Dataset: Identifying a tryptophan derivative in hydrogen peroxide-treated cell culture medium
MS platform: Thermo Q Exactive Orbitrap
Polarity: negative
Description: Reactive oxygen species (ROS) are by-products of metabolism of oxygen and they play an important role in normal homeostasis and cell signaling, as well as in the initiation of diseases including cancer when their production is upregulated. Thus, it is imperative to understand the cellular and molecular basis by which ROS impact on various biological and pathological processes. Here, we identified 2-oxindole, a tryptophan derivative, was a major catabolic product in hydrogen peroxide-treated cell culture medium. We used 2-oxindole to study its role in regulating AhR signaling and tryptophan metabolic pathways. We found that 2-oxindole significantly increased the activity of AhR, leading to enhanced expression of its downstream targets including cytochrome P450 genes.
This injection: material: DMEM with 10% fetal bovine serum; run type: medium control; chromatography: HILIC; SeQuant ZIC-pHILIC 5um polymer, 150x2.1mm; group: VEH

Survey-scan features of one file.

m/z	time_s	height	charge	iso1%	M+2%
254.1047	388	2.3e4	-	-	-
130.0499	390	1.4e5	-	-	-
106.0603	390	9.3e4	-	-	-
258.9211	390	5.8e4	-	-	-
298.9137	390	4.0e4	-	-	-
298.1062	390	3.8e4	-	-	-
190.0364	390	2.8e4	-	-	-
132.0305	390	2.3e4	-	-	-
150.0679	390	2.2e4	-	-	-
337.8984	390	2.1e4	-	-	-
181.0497	391	6.8e4	-	-	-
234.9321	391	3.4e4	-	-	-
292.8917	391	2.1e4	-	-	-
310.9023	392	4.8e4	-	-	-
156.9542	392	3.5e4	-	-	-
233.9240	392	2.8e4	-	-	-
93.0003	394	1.9e5	-	-	-
358.8808	394	3.1e4	-	-	-
106.0206	395	9.2e4	-	-	-
276.9317	395	4.2e4	-	-	-
94.9631	397	5.5e4	-	-	-
113.0252	397	4.6e4	-	-	-
334.8971	398	2.3e4	-	-	-
84.9501	399	1.5e5	-	-	-
178.0172	399	6.1e4	-	-	-
256.9193	399	5.2e4	1	28	41
113.0256	401	7.4e4	-	-	-
245.0689	401	5.3e4	-	-	-
330.0340	401	4.8e4	-	-	-
246.0722	403	1.9e5	-	-	-
243.0621	403	5.5e4	-	-	-
112.0223	405	8.3e4	-	-	-
244.0655	405	5.3e4	-	-	-
106.0199	408	1.4e5	-	-	-
308.0648	408	6.5e4	-	-	-
134.8638	408	2.9e4	-	-	-
411.1518	409	6.7e4	-	-	-
121.0284	409	6.6e4	-	-	-
165.0679	409	2.9e4	-	-	-
348.0645	410	1.3e5	-	-	-
307.0614	410	7.9e4	-	-	-
170.9961	410	6.6e4	-	-	-
306.0581	410	6.6e4	-	-	-
351.1330	410	6.6e4	-	-	-
156.0745	410	4.2e4	-	-	-
248.0539	410	3.7e4	-	-	-
260.0596	410	3.2e4	-	-	-
328.0454	410	3.1e4	-	-	-
282.0491	410	3.1e4	-	-	-
139.0061	410	2.8e4	-	-	-
409.1453	410	2.4e4	-	-	-
416.0146	410	2.4e4	-	-	-
222.0621	410	2.3e4	-	-	-
233.1545	410	2.3e4	-	-	-
421.1795	410	2.2e4	-	-	-
408.1419	410	2.2e4	-	-	-
339.0360	410	2.1e4	-	-	-
147.0442	411	1.8e5	-	-	-
361.1603	411	4.8e4	-	-	-
238.0396	411	2.6e4	-	-	-
293.1761	411	2.2e4	-	-	-
120.0444	413	7.3e4	-	-	-
143.0354	413	3.8e4	-	-	-
174.1398	413	2.8e4	-	-	-
373.0035	413	2.7e4	-	-	-
180.0658	413	2.4e4	-	-	-
204.0636	414	1.0e5	-	-	-
164.1085	414	8.1e4	-	-	-
361.0753	414	3.4e4	-	-	-
310.0287	414	2.5e4	-	-	-
203.1030	416	3.1e4	-	-	-
121.0284	419	6.4e4	-	-	-
119.0351	419	4.0e4	-	-	-
91.0276	420	1.7e5	-	-	-
287.9899	423	4.9e4	-	-	-
188.0445	423	4.8e4	-	-	-
192.9975	423	4.1e4	-	-	-
115.0197	423	3.7e4	-	-	-
269.9793	423	3.5e4	-	-	-
289.9859	423	2.8e4	-	-	-
286.9121	423	2.8e4	-	-	-
335.9024	423	2.2e4	-	-	-
244.1202	423	2.1e4	-	-	-
156.9542	424	3.9e4	-	-	-
194.9053	424	3.6e4	-	-	-
173.9567	425	1.7e5	-	-	-
270.9756	425	1.3e5	-	-	-
208.9341	425	1.2e5	-	-	-
310.9022	425	7.7e4	-	-	-
94.9961	425	7.6e4	-	-	-
71.0127	425	4.8e4	-	-	-
210.9312	425	3.9e4	-	-	-
292.8918	425	3.6e4	-	-	-
366.9639	425	3.3e4	-	-	-
204.9127	425	2.6e4	-	-	-
186.0449	427	2.0e5	-	-	-
194.9392	427	1.3e5	-	-	-
134.9721	427	8.9e4	-	-	-
221.0119	427	6.3e4	-	-	-
146.0448	427	4.5e4	-	-	-
147.0303	427	4.2e4	-	-	-
233.9240	427	3.8e4	-	-	-
211.0082	427	2.2e4	-	-	-
174.9540	428	1.0e5	-	-	-
121.0284	428	6.0e4	-	-	-
234.9321	428	3.8e4	-	-	-
254.1160	428	2.3e4	-	-	-
162.9592	430	7.1e4	-	-	-
106.0205	431	1.3e5	-	-	-
94.9630	431	7.1e4	-	-	-
155.9460	431	2.8e4	-	-	-
125.0458	431	2.5e4	-	-	-
174.9614	431	2.3e4	-	-	-
106.0601	433	1.3e5	-	-	-
91.0389	433	1.1e5	-	-	-
94.9965	433	7.3e4	-	-	-
272.0190	433	2.1e4	-	-	-
186.1129	435	5.7e4	-	-	-
219.0772	435	4.4e4	-	-	-
107.0157	435	3.7e4	-	-	-
268.9462	436	3.5e4	-	-	-
311.0701	436	2.8e4	-	-	-
304.0527	437	1.5e5	-	-	-
276.0443	437	2.5e4	-	-	-
222.0994	439	1.9e5	-	-	-
283.1641	439	4.5e4	-	-	-
121.0522	439	4.0e4	-	-	-
185.0462	439	3.3e4	-	-	-
173.0573	439	2.5e4	-	-	-
106.0997	439	2.5e4	-	-	-
150.0493	439	2.1e4	-	-	-
170.0791	440	4.8e4	-	-	-
207.0770	441	5.0e4	-	-	-
190.0504	442	3.6e4	-	-	-
249.0894	442	3.0e4	-	-	-
201.1126	442	2.8e4	-	-	-
170.0716	442	2.6e4	-	-	-
284.1268	442	2.4e4	-	-	-
188.0772	442	2.4e4	-	-	-
88.0935	442	2.3e4	-	-	-
111.0383	442	2.2e4	-	-	-
241.1206	442	2.2e4	-	-	-
208.0624	442	2.2e4	-	-	-
163.3456	442	2.1e4	-	-	-
148.0619	444	1.2e5	-	-	-
135.0666	444	1.2e5	-	-	-
136.1001	444	8.9e4	-	-	-
119.0352	444	6.0e4	-	-	-
205.0726	444	5.8e4	-	-	-
302.0007	444	3.6e4	-	-	-
152.0013	444	3.3e4	-	-	-
175.0982	444	2.7e4	-	-	-
286.1289	444	2.6e4	-	-	-
250.0846	444	2.4e4	-	-	-
195.0881	444	2.3e4	-	-	-
131.0604	444	2.2e4	-	-	-
106.0200	445	1.8e5	-	-	-
130.0592	445	1.2e5	-	-	-
107.0150	445	7.0e4	-	-	-
159.0304	445	6.4e4	-	-	-
222.0782	445	3.8e4	-	-	-
137.0742	445	2.4e4	-	-	-
212.0573	445	2.4e4	-	-	-
217.1091	445	2.3e4	-	-	-
135.0383	445	2.2e4	-	-	-
254.1047	445	2.1e4	-	-	-
186.0414	445	2.1e4	-	-	-
296.1267	445	2.1e4	-	-	-
155.0331	447	1.8e5	-	-	-
94.9625	447	7.2e4	-	-	-
129.0313	447	3.2e4	-	-	-
150.0163	447	2.7e4	-	-	-
131.0444	448	1.6e5	-	-	-
106.0603	448	8.8e4	-	-	-
121.0284	448	6.9e4	-	-	-
217.0727	448	3.3e4	-	-	-
289.0936	448	3.1e4	-	-	-
141.0196	448	2.9e4	-	-	-
157.0157	448	2.8e4	-	-	-
278.1160	448	2.7e4	-	-	-
143.0816	448	2.6e4	-	-	-
244.0839	448	2.5e4	-	-	-
203.0681	448	2.5e4	-	-	-
181.0513	448	2.4e4	-	-	-
139.0697	448	2.4e4	-	-	-
103.9269	448	2.4e4	-	-	-
162.0300	448	2.3e4	-	-	-
167.5257	448	2.2e4	-	-	-
108.2184	448	2.2e4	-	-	-
214.0923	448	2.2e4	-	-	-
185.0700	448	2.1e4	-	-	-
195.0260	449	5.7e4	-	-	-
103.0142	449	2.2e4	-	-	-
119.0353	450	5.6e4	-	-	-
146.0463	450	5.3e4	-	-	-
89.0136	450	4.9e4	-	-	-
190.0615	450	2.6e4	-	-	-
268.0954	450	2.4e4	-	-	-
186.0666	450	2.1e4	-	-	-
106.0596	452	1.6e5	-	-	-
159.0224	452	7.9e4	-	-	-
147.0303	452	6.7e4	-	-	-
164.0651	452	6.3e4	-	-	-
133.0785	452	6.1e4	-	-	-
155.0354	452	5.9e4	-	-	-
256.0688	452	4.5e4	-	-	-
261.0742	452	2.9e4	-	-	-
281.1006	452	2.5e4	-	-	-
123.0383	452	2.4e4	-	-	-
267.0847	452	2.4e4	-	-	-
132.0306	452	2.2e4	-	-	-
218.0293	453	1.1e5	-	-	-
143.0354	453	8.0e4	-	-	-
279.0849	453	5.1e4	-	-	-
236.0787	453	3.7e4	-	-	-
293.1006	453	3.3e4	-	-	-
265.0691	453	3.3e4	-	-	-
155.0089	453	2.7e4	-	-	-
291.0850	453	2.6e4	-	-	-
391.9089	453	2.1e4	-	-	-
160.0620	454	1.7e5	-	-	-
135.0302	454	1.6e5	-	-	-
176.0571	454	6.7e4	-	-	-
226.0579	454	6.6e4	-	-	-
240.0737	454	5.5e4	-	-	-
238.0580	454	5.2e4	-	-	-
200.0420	454	4.7e4	-	-	-
199.0467	454	4.7e4	-	-	-
193.0725	454	4.5e4	-	-	-
254.0895	454	3.6e4	-	-	-
270.0845	454	3.5e4	-	-	-
263.0900	454	3.4e4	-	-	-
185.0574	454	3.2e4	-	-	-
213.0626	454	3.1e4	-	-	-
203.0569	454	3.0e4	-	-	-
253.0690	454	2.8e4	-	-	-
229.0576	454	2.8e4	-	-	-
255.0847	454	2.5e4	-	-	-
184.0469	454	2.4e4	-	-	-
266.0896	454	2.4e4	-	-	-
230.0681	454	2.3e4	-	-	-
237.0740	454	2.3e4	-	-	-
228.1000	454	2.2e4	-	-	-
306.0959	454	2.1e4	-	-	-
222.0629	456	9.0e4	-	-	-
114.0290	456	5.8e4	-	-	-
123.0302	456	4.7e4	-	-	-
112.0223	456	2.5e4	-	-	-
252.0738	457	4.6e4	-	-	-
224.8708	458	3.2e4	-	-	-
249.8931	459	1.2e5	-	-	-
316.9213	459	9.7e4	-	-	-
251.8899	459	7.1e4	-	-	-
253.8888	459	4.1e4	-	-	-
146.9971	459	3.5e4	-	-	-
273.0764	461	1.0e5	-	-	-
339.9276	461	8.7e4	1	19	-
121.0284	461	6.3e4	-	-	-
330.0695	461	6.1e4	-	-	-
124.9830	461	5.5e4	-	-	-
401.8992	461	4.1e4	-	-	-
148.9692	461	3.9e4	-	-	-
150.9201	461	3.8e4	-	-	-
222.8739	461	3.7e4	-	-	-
196.0472	461	3.0e4	-	-	-
357.9384	461	2.9e4	-	-	-
338.9312	461	2.1e4	-	-	-
225.9263	462	2.0e5	-	-	-
231.9433	462	1.8e5	-	-	-
162.9391	462	4.5e4	-	-	-
358.0543	462	3.2e4	-	-	-
130.9912	462	2.3e4	-	-	-
123.9877	463	6.2e4	-	-	-
180.9408	463	3.0e4	-	-	-
186.9578	463	2.9e4	-	-	-
241.8987	464	1.1e5	-	-	-
417.9052	464	3.4e4	-	-	-
146.9334	464	2.7e4	-	-	-
147.9620	464	2.1e4	-	-	-
130.0597	466	8.7e4	-	-	-
106.0206	467	1.1e5	-	-	-
101.9798	467	6.7e4	-	-	-
176.0572	467	3.9e4	-	-	-
107.0156	467	3.7e4	-	-	-
106.0598	468	1.0e5	-	-	-
136.1002	468	6.1e4	-	-	-
192.0885	469	8.3e4	-	-	-
236.9529	469	6.4e4	-	-	-
237.9502	469	4.8e4	-	-	-
207.9447	469	2.5e4	-	-	-
257.9355	469	2.4e4	-	-	-
188.0772	469	2.3e4	-	-	-
251.0318	469	2.1e4	-	-	-
209.0410	471	4.0e4	-	-	-
215.0645	471	3.9e4	-	-	-
314.9308	472	2.9e4	-	-	-
85.9985	472	2.4e4	-	-	-
231.0232	474	5.8e4	-	-	-
170.0790	474	2.7e4	-	-	-
315.9279	474	2.2e4	-	-	-
340.0546	475	5.9e4	-	-	-
168.0270	475	4.6e4	-	-	-
239.0350	475	2.8e4	-	-	-
233.0211	475	2.6e4	-	-	-
121.0285	476	7.3e4	-	-	-
74.0236	476	7.0e4	-	-	-
203.0668	476	6.5e4	-	-	-
304.0526	476	3.7e4	-	-	-
104.0343	478	2.9e4	-	-	-
299.0788	478	2.1e4	-	-	-
137.0347	480	1.2e5	-	-	-
116.0343	481	1.7e5	-	-	-
116.9275	481	5.9e4	-	-	-
140.9853	481	2.4e4	-	-	-
176.0015	481	2.3e4	-	-	-
320.0113	483	2.0e5	-	-	-
322.0092	483	1.9e5	-	-	-
156.0525	483	7.2e4	-	-	-
94.9966	483	7.0e4	-	-	-
150.0386	483	6.5e4	-	-	-
194.0495	483	4.9e4	-	-	-
325.0909	483	4.8e4	-	-	-
106.0602	483	4.2e4	-	-	-
397.9889	483	3.0e4	-	-	-
319.0770	483	2.5e4	-	-	-
153.0533	484	7.9e4	-	-	-
94.9627	484	7.6e4	-	-	-
188.0356	484	4.8e4	-	-	-
146.0126	484	3.3e4	-	-	-
153.0596	484	2.6e4	-	-	-
159.0766	484	2.5e4	-	-	-
238.0398	484	2.2e4	-	-	-
328.0231	485	2.0e5	1	12	9
331.1046	485	2.6e4	-	-	-
126.9039	487	1.1e5	-	-	-
102.0186	487	2.9e4	-	-	-
184.0624	488	3.0e4	-	-	-
225.0642	489	9.6e4	1	10	-
124.9904	489	5.1e4	-	-	-
215.0227	489	3.1e4	-	-	-
265.0572	489	2.8e4	-	-	-
189.0764	490	6.0e4	-	-	-
306.0335	490	4.6e4	-	-	-
215.8373	496	1.3e5	-	-	-
187.0968	496	6.1e4	-	-	-
217.8355	496	4.7e4	-	-	-
224.8032	496	3.6e4	-	-	-
316.7394	496	2.8e4	-	-	-
188.9048	496	2.7e4	-	-	-
189.0873	496	2.3e4	-	-	-
226.8011	496	2.1e4	-	-	-
206.0464	497	3.7e4	-	-	-
300.8705	497	3.1e4	-	-	-
91.0389	499	5.5e4	-	-	-
160.0347	499	3.0e4	-	-	-
358.8809	499	2.7e4	-	-	-
157.0246	500	4.1e4	-	-	-
283.0785	500	3.7e4	-	-	-
184.0624	500	3.5e4	-	-	-
335.0044	500	3.4e4	-	-	-
201.0777	500	3.4e4	-	-	-
298.9137	500	2.9e4	-	-	-
158.0279	500	2.8e4	-	-	-
172.9156	500	2.7e4	-	-	-
103.0139	500	2.5e4	-	-	-
245.0882	501	2.9e4	-	-	-
94.9960	503	7.6e4	-	-	-
234.9321	503	4.0e4	-	-	-
151.0253	503	2.8e4	-	-	-
161.0381	504	1.7e5	-	-	-
159.0314	504	5.6e4	-	-	-
117.0480	504	4.7e4	-	-	-
172.9980	504	2.6e4	-	-	-
222.0980	504	2.1e4	-	-	-
184.9673	507	3.7e4	-	-	-
311.9019	507	2.7e4	-	-	-
94.9629	508	7.7e4	-	-	-
161.0461	510	5.2e4	-	-	-
96.9838	510	4.8e4	-	-	-
194.9393	514	1.7e5	-	-	-
157.0512	514	1.4e5	1	7	-
94.9623	514	6.8e4	-	-	-
106.0597	514	5.4e4	-	-	-
184.0623	514	3.7e4	-	-	-
185.0828	514	3.2e4	-	-	-
91.0390	515	5.8e4	-	-	-
180.0329	515	4.1e4	-	-	-
310.9023	516	1.2e5	-	-	-
156.9421	516	7.8e4	-	-	-
134.9721	518	1.3e5	-	-	-
188.9387	518	8.4e4	-	-	-
292.8917	518	5.3e4	-	-	-
149.0460	519	6.9e4	-	-	-
222.9146	519	3.8e4	-	-	-
180.9574	519	2.8e4	-	-	-
134.9596	519	2.8e4	-	-	-
150.9372	519	2.3e4	-	-	-
162.9592	520	8.9e4	-	-	-
152.9949	520	7.4e4	-	-	-
156.9542	520	5.6e4	-	-	-
